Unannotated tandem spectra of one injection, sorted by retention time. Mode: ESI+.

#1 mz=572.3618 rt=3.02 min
70.0659/16
72.0808/10
120.0834/28
169.1336/37
195.1135/24
197.1286/27
201.1152/13
217.1329/37
218.1287/12
244.1667/10
263.1402/14
279.1721/50
312.1331/11
376.2242/44
377.2109/24
388.7073/12
422.1195/10
425.1632/12
432.2104/13
465.7255/10
473.2746/100
474.2765/19

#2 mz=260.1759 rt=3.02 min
103.0561/30
116.0497/51
120.0850/38
133.0067/41
146.0626/33
146.8529/50
147.0716/66
154.0687/31
159.0652/67
166.0988/34
170.1067/37
173.0874/24
175.0662/83
176.0668/100
184.0739/31
186.0802/34
187.0956/27
188.0798/27
202.0926/27
214.1182/34
242.1660/58
258.1798/30

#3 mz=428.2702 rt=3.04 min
70.0688/19
72.0809/14
155.0832/11
169.1348/43
171.1159/69
172.1194/12
197.1312/70
199.1094/82
200.1135/13
263.1410/35
268.2050/16
279.1677/15
280.1722/32
281.1782/10
296.2022/30
297.2073/16
298.1792/100
299.1826/19
369.2519/21
379.2394/14
395.2624/12
397.2479/34

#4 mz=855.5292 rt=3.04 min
169.1348/2
171.1188/3
197.1319/9
199.1111/6
263.1430/15
264.1455/3
280.1656/4
296.1975/6
298.1785/21
360.1937/100
361.1974/18
362.1992/2
369.2483/4
397.2455/26
398.2470/7
459.2619/5
468.3205/4
469.3111/2
478.3041/5
496.3144/28
497.3148/9
593.3683/4

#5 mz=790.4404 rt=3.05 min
120.0835/15
127.0876/8
136.0781/8
155.0832/17
217.1347/11
229.1551/75
230.1575/5
233.1281/18
234.1295/7
245.1313/8
261.1233/31
270.1516/5
286.1785/45
287.1767/9
383.2299/100
384.2312/21
399.1968/8
408.1855/9
505.2404/8
530.2896/18
562.2691/9
627.3481/6

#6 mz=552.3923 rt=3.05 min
86.0997/6
183.1543/23
184.1529/5
187.0995/2
211.1459/39
212.1460/6
229.1562/100
230.1512/2
231.1647/2
244.1306/3
263.1232/3
281.0820/2
306.2126/6
324.2264/9
325.2335/3
327.2482/2
342.2402/5
374.2075/2
393.2672/2
440.2918/2

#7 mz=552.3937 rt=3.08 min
86.0959/3
98.0586/4
183.1505/24
184.1542/7
211.1465/44
212.1462/4
229.1570/100
230.1618/10
324.2285/10
342.2363/8
421.2777/4
439.2905/5

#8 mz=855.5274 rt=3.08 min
169.1349/4
171.1479/2
197.1323/8
263.1400/22
280.1700/3
296.1966/9
298.1785/22
299.1818/3
360.1942/100
361.1957/13
362.1993/4
369.2531/7
370.2604/3
379.2415/4
395.2666/3
397.2470/31
398.2543/4
459.2626/5
468.3178/6
478.3049/4
496.3124/28
497.3163/5

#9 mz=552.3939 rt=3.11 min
86.0989/4
155.0832/3
172.1079/2
183.1523/24
184.1518/5
211.1460/50
212.1486/5
229.1586/100
230.1620/18
306.2170/3
308.2017/3
324.2350/8
342.2439/4
407.0658/2
421.2863/2
439.2971/5
538.6830/2

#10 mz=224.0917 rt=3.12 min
128.0553/2
152.0520/11
153.0470/3
170.0613/2
171.0586/3
179.0618/100
180.0664/18
181.0792/6
196.0852/2
197.0703/9
207.0565/31
208.0571/4

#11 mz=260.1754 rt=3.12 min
146.0555/12
147.0670/13
158.0661/20
159.0649/28
160.0758/8
162.0576/25
172.0777/15
175.0644/100
176.0604/23
177.1022/14
185.0786/10
186.0784/8
188.0705/16
189.0714/16
206.0719/12
215.1083/11
255.0623/9
258.1566/15

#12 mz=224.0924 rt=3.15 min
130.0392/3
146.0586/3
152.0516/9
153.0472/6
170.0617/6
172.0572/2
179.0624/100
180.0647/17
181.0766/10
195.0752/2
197.0722/8
207.0571/38
208.0583/6

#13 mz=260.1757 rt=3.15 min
116.0598/10
145.0589/13
146.0637/38
147.0695/17
158.0560/27
159.0674/32
160.0758/20
162.0541/14
172.0727/10
174.0618/19
175.0655/100
176.0645/9
186.0871/25
188.0850/14
197.0237/12
198.0987/7
200.1133/19
210.0898/8
211.0888/7
243.0925/11
258.0844/8
258.1766/22

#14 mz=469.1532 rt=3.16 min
72.0700/9
84.0851/11
144.1045/9
169.1440/11
181.0685/13
199.1767/9
206.0994/9
227.0476/8
228.1928/10
229.1567/20
233.1589/13
241.1783/9
246.0647/100
247.0560/49
248.0467/8
261.1243/11
267.0885/8
287.0981/10
306.0414/8
306.1753/10
318.1571/13
334.1564/9

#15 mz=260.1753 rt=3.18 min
104.0488/10
146.0607/37
147.0722/36
148.0686/7
158.0664/10
159.0721/46
162.0499/7
173.0796/7
175.0652/100
176.0714/8
184.0832/8
186.0900/14
187.0614/12
188.0760/23
189.0783/24
190.0810/7
194.0827/8
198.0991/7
199.0984/9
201.1068/7
242.1498/10
258.1464/7

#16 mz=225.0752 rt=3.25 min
65.0380/4
107.0543/3
117.1197/3
120.0426/3
125.0654/3
129.0454/3
146.0587/2
150.0372/3
152.0522/22
153.0496/5
154.0487/5
159.0775/2
170.0611/3
171.0615/6
178.0343/25
179.0629/100
180.0664/16
181.0733/7
197.0681/15
207.0570/49
208.0617/4
209.0566/3

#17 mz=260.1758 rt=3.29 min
104.0550/4
146.0592/20
147.0654/17
158.0640/9
159.0689/17
160.0727/3
162.0577/8
168.0844/3
172.0827/5
174.0654/6
175.0634/100
176.0649/9
184.0740/4
186.0892/7
188.0690/6
190.0893/7
200.0410/4
215.1268/4
216.1470/4
232.1670/4
242.1491/3
243.1519/4

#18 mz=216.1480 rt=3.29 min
79.0092/5
105.0391/4
111.0475/5
117.0574/6
128.0407/7
130.0642/7
144.0396/4
158.0595/3
159.0693/100
160.0752/27
172.0740/18
173.0791/7

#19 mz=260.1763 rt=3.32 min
116.0597/4
119.0798/5
130.0682/5
133.0510/4
144.0703/4
146.0643/32
147.0612/9
148.0683/4
158.0580/12
159.0689/30
160.0688/5
162.0554/12
172.0828/13
174.0705/5
175.0652/100
176.0706/19
187.0958/4
188.0730/24
189.0755/9
200.1054/6
214.1278/4
258.1555/9

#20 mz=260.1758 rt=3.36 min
119.0730/5
130.0684/15
136.0786/5
146.0629/18
147.0731/23
148.0684/6
158.0635/8
159.0705/67
162.0540/6
170.0572/5
172.0775/18
172.9519/7
174.9460/5
175.0634/100
176.0751/8
183.0553/6
186.0873/15
188.0715/30
189.0716/7
198.0989/5
211.8398/5
228.1353/5

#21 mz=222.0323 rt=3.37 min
106.0411/5
121.0104/5
143.0471/3
144.0475/3
152.0582/10
153.0423/9
158.0101/4
162.0903/3
168.0269/7
170.0631/5
171.0645/5
176.0168/16
177.0176/3
179.0608/100
197.0738/8
204.0170/11
207.0590/33

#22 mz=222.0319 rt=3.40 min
104.0290/5
146.0200/5
152.0523/12
153.0499/7
170.0569/13
171.0581/8
176.0180/3
178.0108/5
178.9513/3
179.0618/100
180.0565/4
181.0836/3
188.9924/3
191.0043/5
197.0771/14
204.0000/6
207.0580/32

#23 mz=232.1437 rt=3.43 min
91.0560/6
130.0634/12
144.0396/9
146.0739/6
147.0693/6
158.0614/20
159.0688/100
160.0739/13
162.0561/17
172.0792/27
174.0616/6
175.0661/24
186.0951/28
199.0955/10
214.1089/7
230.1571/7

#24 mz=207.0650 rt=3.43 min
84.9640/9
120.0415/7
125.0366/7
128.0407/5
143.0849/9
152.0495/18
154.0450/6
163.0244/6
170.0652/12
171.0641/5
178.0533/9
179.0611/100
180.0639/15
194.1620/5
197.0796/4

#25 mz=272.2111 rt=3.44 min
142.1411/21
159.0722/71
160.0775/32
171.0641/27
172.0779/35
173.0676/24
175.0637/25
179.0617/31
183.0722/25
183.1584/17
184.0838/48
185.0835/37
190.0101/20
198.0970/72
199.0994/23
207.0551/18
214.1276/29
226.0983/23
227.1442/18
256.2239/20
270.1843/100
270.3398/19

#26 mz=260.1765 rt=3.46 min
101.0344/3
105.0325/2
118.0678/4
130.0644/4
146.0622/5
147.0698/17
148.0759/2
158.0647/4
159.0701/32
160.0756/4
162.0541/4
172.0756/10
174.1793/3
175.0643/100
176.0674/16
177.0766/4
184.0779/3
186.0880/7
187.0689/4
188.0726/23
189.0868/4
258.1545/6

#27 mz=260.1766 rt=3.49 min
130.0680/5
145.0510/7
146.0617/16
147.0683/26
148.0727/4
159.0707/39
162.0551/8
172.0771/12
173.0851/5
174.0531/4
175.0652/100
176.0694/16
184.0775/7
186.0608/9
187.0942/5
188.0759/15
189.0820/6
198.0906/4
200.1025/7
202.0818/4
214.1193/4
258.1479/9

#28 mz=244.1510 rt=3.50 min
103.0690/10
120.0484/12
136.9609/12
145.0510/16
154.0686/14
158.0578/21
159.0727/100
160.0702/21
162.0560/24
172.0787/47
175.0636/15
177.0742/13
183.0665/19
184.0746/48
186.0508/17
188.0733/13
197.0859/31
198.0935/32
211.0884/12
212.0990/16
215.1640/15
242.1523/22

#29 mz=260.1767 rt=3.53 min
100.9062/2
118.0609/3
130.0654/6
146.0622/16
147.0701/17
158.0635/5
159.0708/41
160.0704/4
161.0513/3
162.0549/8
171.0722/3
172.0775/12
173.0788/7
174.0626/3
175.0636/100
176.0676/20
187.0685/4
188.0719/21
195.0954/3
201.0836/3
257.9097/2
258.1628/12

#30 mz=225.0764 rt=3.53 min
149.0312/5
152.0512/6
153.0575/6
159.0721/6
167.0693/6
170.0566/7
171.0638/6
177.1310/6
179.0600/100
179.1434/5
180.0633/30
181.0575/5
183.0719/6
184.0759/17
197.0679/7
207.0541/46
208.0617/13
221.0754/5

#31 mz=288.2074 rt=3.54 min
101.0215/20
145.0509/21
159.0662/80
160.0720/27
171.0638/24
172.0780/35
173.0788/21
174.0554/22
175.0044/24
175.0659/59
176.0769/18
183.0719/24
184.0809/55
188.0731/34
198.0918/43
201.0517/23
225.0737/19
227.1151/20
240.1395/19
270.1872/90
271.1852/23
286.1790/100

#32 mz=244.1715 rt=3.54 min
91.0620/10
116.0526/10
131.0803/7
146.0759/11
147.0691/22
154.0606/10
156.0809/8
158.0617/8
159.0686/37
160.0699/11
170.0649/9
172.0808/25
173.0788/13
176.0685/10
177.0627/10
183.0633/14
184.0753/38
188.0691/9
199.0952/15
212.1139/13
242.1561/15
244.1697/100

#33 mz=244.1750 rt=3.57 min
130.0606/7
146.0582/8
158.0937/11
159.0687/100
160.0802/9
172.0761/21
173.0872/8
174.0950/7
175.0664/16
176.0769/9
180.0830/9
184.0796/35
186.0637/6
198.0713/6
199.1324/5
214.0900/7
224.9112/7
242.1462/11

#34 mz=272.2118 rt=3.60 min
131.0732/8
145.0511/8
159.0707/100
160.0756/12
168.0844/7
170.0984/6
171.0724/8
172.0787/52
173.0858/31
175.0698/15
184.0772/95
185.0849/32
186.0910/10
187.1111/7
188.0909/6
195.0868/8
198.0929/8
199.0990/9
212.0713/8
227.1347/9
239.0841/6
270.1920/77

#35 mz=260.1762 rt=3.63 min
93.0556/2
119.0727/2
130.0698/5
146.0608/11
147.0707/12
148.0640/2
158.0666/5
159.0684/33
160.0751/5
162.0605/6
172.0757/8
173.0784/3
174.0586/2
175.0644/100
176.0692/21
184.0799/4
186.0903/16
187.0891/3
188.0723/23
189.0790/10
198.0980/3
258.1594/4

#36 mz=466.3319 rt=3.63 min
133.1022/17
145.0997/16
157.1019/16
158.0862/36
159.1192/29
161.1266/22
189.1519/15
199.1582/21
200.1526/16
209.1339/51
213.1677/36
214.1644/16
215.1830/24
227.1454/50
265.1977/16
293.2275/19
295.2379/22
319.2440/69
337.2555/100
338.2588/16
412.2858/100
413.2924/27

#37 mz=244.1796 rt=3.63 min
118.0663/6
130.0607/7
142.1562/9
146.0631/8
147.0718/10
159.0703/100
160.0743/14
168.0843/6
169.0856/5
170.0983/7
172.0763/42
173.1209/6
175.0621/13
176.0009/5
176.0665/12
184.0717/5
185.0836/8
186.0880/12
198.0954/7
242.1524/25

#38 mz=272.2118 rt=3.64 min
113.9883/10
130.0680/18
132.0747/8
143.0467/10
145.0740/10
146.0583/23
147.0682/9
159.0706/84
160.0755/15
170.9806/12
172.0809/33
173.0848/20
175.0672/26
181.8753/10
184.0776/89
185.0817/31
186.0922/14
187.0868/15
198.0936/21
217.1037/9
246.0826/11
270.1867/100

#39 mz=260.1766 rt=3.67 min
116.0543/4
130.0678/4
146.0606/18
147.0706/25
158.0582/10
159.0702/34
160.0707/8
162.0568/11
172.0798/9
173.0821/4
175.0651/100
176.0647/14
184.0776/9
186.0788/8
187.0641/5
188.0715/22
189.0789/5
198.0952/7
200.0803/5
212.1229/3
243.2161/3
258.1595/13

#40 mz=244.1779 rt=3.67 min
120.0621/3
121.0980/6
146.0615/7
147.0654/4
154.0762/4
159.0701/100
160.0773/9
161.0767/3
172.0764/25
173.0825/5
174.0713/4
175.0643/27
176.0852/4
184.0777/10
185.0867/8
186.0587/8
190.0448/3
192.0623/4
200.0675/3
202.1465/3
242.1715/5

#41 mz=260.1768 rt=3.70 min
120.0458/3
130.0679/5
133.0574/5
144.0510/6
146.0633/25
147.0695/21
158.0620/5
159.0705/50
160.0712/4
162.0562/10
172.0775/13
173.0789/3
174.0611/5
175.0655/100
176.0708/13
186.0872/8
188.0720/21
189.0786/8
198.0939/5
202.0857/4
212.1107/4
258.1655/3

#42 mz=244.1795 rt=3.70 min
69.0187/4
117.0642/4
130.0642/3
146.0583/12
147.0731/4
158.0602/10
159.0691/100
160.0715/10
167.0858/4
168.1007/4
170.0650/3
172.0774/51
174.0397/4
175.0612/10
184.0789/22
185.0882/12
186.0784/6
189.0885/3
192.1332/5
213.1212/4
228.0382/6
242.1520/10

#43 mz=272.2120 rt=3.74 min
120.0484/8
156.0768/4
159.0696/60
160.0785/14
165.1390/4
167.0725/4
168.0843/8
170.0900/5
171.0640/4
172.0787/24
173.0841/8
175.0636/8
184.0764/52
185.0838/39
186.0891/16
193.0621/5
198.0894/7
200.1220/4
204.9568/5
212.1114/5
230.2092/5
270.1862/100

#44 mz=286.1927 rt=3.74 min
157.0497/19
158.0627/38
159.0715/65
162.0598/53
171.0640/22
172.0789/49
173.0790/21
175.0641/81
183.0807/23
184.0770/43
185.0813/30
186.0601/28
194.0642/25
198.0925/100
199.1119/25
202.0835/17
212.1017/27
222.9656/18
226.1481/22
270.1899/89
284.1642/21
284.2263/27

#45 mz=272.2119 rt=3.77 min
129.0739/4
142.0649/5
143.0695/5
146.0659/6
158.0656/15
159.0695/100
160.0771/9
168.0846/18
172.0791/49
173.0834/23
175.0634/8
184.0771/68
185.0841/47
186.0896/19
187.0898/8
198.0892/14
200.0767/4
212.8979/4
214.1236/7
226.1267/5
229.1753/4
270.1921/74

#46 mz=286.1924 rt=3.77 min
118.0662/11
146.0582/13
156.1005/12
158.0647/13
159.0694/64
160.0758/31
162.0551/35
171.0638/11
172.0768/27
173.0824/10
174.0578/20
175.0641/33
183.0697/17
184.0719/14
186.0918/28
198.0922/34
199.1042/16
200.0716/12
202.0941/12
204.0087/12
240.1460/15
270.1870/100

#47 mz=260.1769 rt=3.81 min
130.0669/5
144.0464/6
146.0607/13
147.0692/12
158.0611/12
159.0695/55
160.0747/9
161.0604/3
162.0573/22
172.0777/18
173.0804/6
175.0652/100
176.0693/17
177.0698/4
184.0748/7
186.0917/27
187.0891/4
188.0716/19
198.0909/4
200.1074/6
212.1082/4
258.1507/7

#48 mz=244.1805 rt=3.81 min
120.0454/9
127.0472/10
128.0550/7
131.0804/7
147.0665/5
158.0645/6
159.0708/100
160.0717/10
162.0573/4
167.0034/5
168.0842/5
172.0780/70
173.0825/16
174.0966/6
175.0650/20
184.0746/33
185.0927/10
186.0601/6
198.0804/7
206.0441/7
212.0618/4
242.1558/65

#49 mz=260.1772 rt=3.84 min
130.0683/8
144.0449/5
146.0627/13
147.0697/25
148.0683/3
158.0617/12
159.0694/76
160.0736/9
162.0573/20
172.0781/18
173.0844/5
175.0648/100
176.0671/12
184.0785/4
186.0914/29
187.0953/4
188.0716/13
189.0764/7
198.0933/3
200.1108/4
214.1256/3
258.1580/5

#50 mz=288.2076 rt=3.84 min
145.0537/2
158.0647/4
159.0702/44
160.0737/7
162.0562/3
172.0781/11
173.0847/5
175.0662/9
183.0681/3
184.0761/12
185.0831/4
186.0905/5
187.0955/4
198.0929/8
212.1080/4
270.1866/100
271.1912/17
286.1800/14

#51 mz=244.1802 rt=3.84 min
69.0823/10
110.0622/9
130.0713/8
144.0777/9
145.0433/8
146.0665/15
159.0700/93
160.0755/50
168.0813/8
169.0825/8
172.0771/100
173.0884/22
175.0622/18
176.0738/9
184.0767/29
185.0800/14
186.0806/8
187.0887/8
188.0820/8
198.0984/14
200.0960/7
242.1514/85

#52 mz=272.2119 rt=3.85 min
108.0985/5
130.0680/3
146.0660/3
147.0692/4
156.0767/3
158.0658/5
159.0686/100
160.0774/19
168.0843/8
172.0794/44
173.0807/7
175.0649/8
183.0721/4
184.0776/87
185.0817/45
186.0855/11
188.0732/3
198.0934/7
199.0983/7
212.1048/4
229.1852/3
270.1876/70

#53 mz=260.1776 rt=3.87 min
116.0509/3
130.0680/8
133.0539/3
146.0608/12
147.0690/16
148.0749/3
158.0603/7
159.0697/50
160.0750/6
162.0582/15
172.0773/14
175.0643/100
176.0668/11
183.0706/4
184.0747/8
186.0909/21
187.0982/4
188.0721/12
189.0769/6
198.0938/10
214.1261/4
258.1516/6

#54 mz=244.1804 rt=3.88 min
117.0918/3
120.0413/4
145.0509/5
146.0605/6
147.0681/23
148.0786/4
158.0616/4
159.0709/100
160.0786/6
171.0639/3
172.0769/43
173.0858/6
174.0747/5
175.0687/20
184.0751/37
185.0791/13
186.0780/4
188.0686/4
189.0885/4
190.0890/4
201.0788/4
242.1543/20

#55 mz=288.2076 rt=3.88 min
130.0679/16
147.0633/19
159.0707/100
160.0731/36
162.0598/54
163.0812/13
172.0823/34
174.0552/30
175.0653/55
176.0685/14
183.0634/15
184.0758/50
185.0782/39
186.0807/51
187.0671/20
188.0685/28
198.0939/47
199.0960/33
212.1037/14
214.0807/13
270.1859/62
286.1797/70

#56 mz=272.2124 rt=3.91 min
117.0641/3
143.0872/3
147.0690/4
156.0796/3
158.0591/8
159.0693/89
160.0728/18
168.0830/12
172.0778/53
173.0802/22
175.0675/9
183.0650/6
184.0783/92
185.0852/43
186.0889/13
187.0909/5
188.0734/9
198.0912/12
199.0952/3
213.1118/4
229.1753/10
270.1877/100

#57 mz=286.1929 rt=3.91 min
130.0679/17
146.0587/20
147.0661/15
158.0650/21
159.0704/48
160.0736/21
170.0649/12
172.0787/24
173.0889/13
175.0654/100
183.0702/13
184.0802/41
186.0724/14
187.0586/23
188.0727/26
196.0820/16
197.0857/13
198.0916/45
199.0893/20
202.0832/15
212.1080/38
270.1833/22

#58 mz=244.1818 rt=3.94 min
130.0671/5
158.0619/3
159.0709/100
160.0739/17
172.0781/34
173.0840/7
184.0751/13
185.0838/5
186.0680/3
242.1564/7

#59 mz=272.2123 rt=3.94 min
87.8969/2
145.0583/3
146.0781/4
156.0846/3
158.0614/6
159.0709/100
160.0742/18
168.0836/10
172.0776/41
173.0841/9
174.0866/3
175.0655/16
176.0600/4
184.0785/58
185.0848/30
186.0908/15
188.0727/5
198.0952/5
199.0991/5
200.0585/4
212.1082/4
270.1867/84

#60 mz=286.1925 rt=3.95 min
146.0670/27
158.0587/17
159.0676/100
160.0767/37
162.0637/29
172.0790/40
173.0828/26
174.0578/21
175.0659/40
176.0770/22
183.0693/28
184.0724/87
185.0759/18
186.0657/68
188.0708/33
198.0947/63
199.0681/22
214.0938/16
240.1395/21
255.1636/17
270.1921/22
284.2039/29

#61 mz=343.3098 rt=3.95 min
81.0732/6
95.0832/12
128.9798/5
165.1470/5
172.0908/5
183.1755/14
204.0452/6
229.0982/4
240.2332/100
241.2413/13
246.1824/4
260.1564/4
327.0975/4

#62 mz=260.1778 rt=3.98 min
130.0664/2
146.0620/14
147.0691/21
158.0630/3
159.0704/26
160.0727/2
162.0570/7
172.0788/7
175.0656/100
176.0700/12
186.0898/12
187.0932/2
188.0726/22
189.0782/4
202.0885/2

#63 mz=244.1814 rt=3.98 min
130.0728/3
147.0669/2
158.0633/6
159.0701/100
160.0735/18
161.0835/3
170.0568/2
172.0786/28
173.0856/11
174.0895/2
175.0637/5
186.0652/5
242.1574/3

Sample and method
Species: Pseudomonas aeruginosa
Mass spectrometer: microTOF LC
Preparation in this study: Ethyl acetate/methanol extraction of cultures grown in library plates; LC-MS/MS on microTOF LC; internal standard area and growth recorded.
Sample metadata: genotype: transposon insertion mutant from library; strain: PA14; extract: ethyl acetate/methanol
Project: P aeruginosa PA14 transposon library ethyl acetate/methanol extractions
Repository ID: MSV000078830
